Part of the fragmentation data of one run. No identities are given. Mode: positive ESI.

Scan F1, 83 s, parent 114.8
m/z 96.9,1000;95.9,337;72.8,322;73.8,192;78.9,164;88.0,159;86.9,157;82.9,153;68.9,141;102.4,109;69.9,77;80.0,59;97.9,44;70.8,41;103.5,40;86.0,35;55.0,34;67.9,33;114.9,25;91.0,23;84.9,23.

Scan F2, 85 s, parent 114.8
m/z 96.9,1000;95.8,413;87.0,337;73.9,319;72.8,315;87.9,263;78.9,212;68.9,185;82.9,141;71.9,130;102.3,88;71.0,63;97.8,55;69.9,40;67.9,24;85.8,24;84.0,22.

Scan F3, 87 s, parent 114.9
m/z 82.9,1000;73.8,946;96.9,760;87.9,343;86.9,296;78.9,151;72.9,145;95.9,131;97.9,88;71.9,56;68.9,55;84.9,46;85.9,45;69.9,36;67.8,35;103.4,35;58.8,34;115.0,34;94.4,31;70.9,30.

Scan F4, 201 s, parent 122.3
m/z 110.5,1000;101.9,724;80.8,190;104.0,168;104.9,122;90.0,48;122.0,44;79.0,40;94.9,35;93.9,27.

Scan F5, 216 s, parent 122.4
m/z 110.7,1000;101.9,889;80.8,118;103.9,117;122.0,94;109.8,79;89.8,47;104.9,47;94.9,38;78.9,30;119.0,29;94.0,24.

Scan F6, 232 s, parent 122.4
m/z 110.7,1000;101.9,913;103.9,139;109.9,116;80.7,111;104.9,95;89.9,54;109.1,50;78.9,43;94.8,43;88.8,22.

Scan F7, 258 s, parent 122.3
m/z 110.7,1000;103.9,938;101.9,884;122.0,562;104.9,478;80.8,437;89.9,371;78.9,282;110.0,281;94.0,183;88.8,102;119.5,68;94.9,52;60.0,43;112.0,29;105.7,27;58.9,26;102.9,25;70.5,24;106.9,22;85.9,21.

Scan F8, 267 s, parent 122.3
m/z 110.6,1000;101.8,768;103.9,422;80.7,302;104.9,183;110.0,127;78.9,126;90.0,125;122.0,122;94.0,65;95.0,43;58.8,40;106.9,26;59.9,26.

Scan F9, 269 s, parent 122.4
m/z 110.7,1000;101.8,938;104.0,170;104.9,86;109.9,80;80.8,70;122.0,65;89.9,57;78.9,34;95.0,30;119.7,27;111.9,21.

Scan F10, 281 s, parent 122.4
m/z 110.7,1000;101.9,836;110.0,168;104.0,77;122.1,50;80.8,50;104.9,28;89.9,23;94.9,21.

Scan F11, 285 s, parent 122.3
m/z 110.6,1000;101.9,862;103.9,597;80.8,495;122.0,301;104.9,298;89.9,129;78.9,94;88.9,73;95.0,59;94.0,46;59.8,39;58.8,37;108.7,28;118.8,26;107.0,25.

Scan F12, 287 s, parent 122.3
m/z 110.7,1000;101.9,660;103.9,274;80.8,272;110.1,225;104.9,219;122.1,146;78.9,110;89.9,93;93.9,78;95.1,40.

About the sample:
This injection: material: 4'-O-methylalpinumisoflavone; run type: standard
Data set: Cudrania Other Instrument
Keywords: Cudrania
Accession: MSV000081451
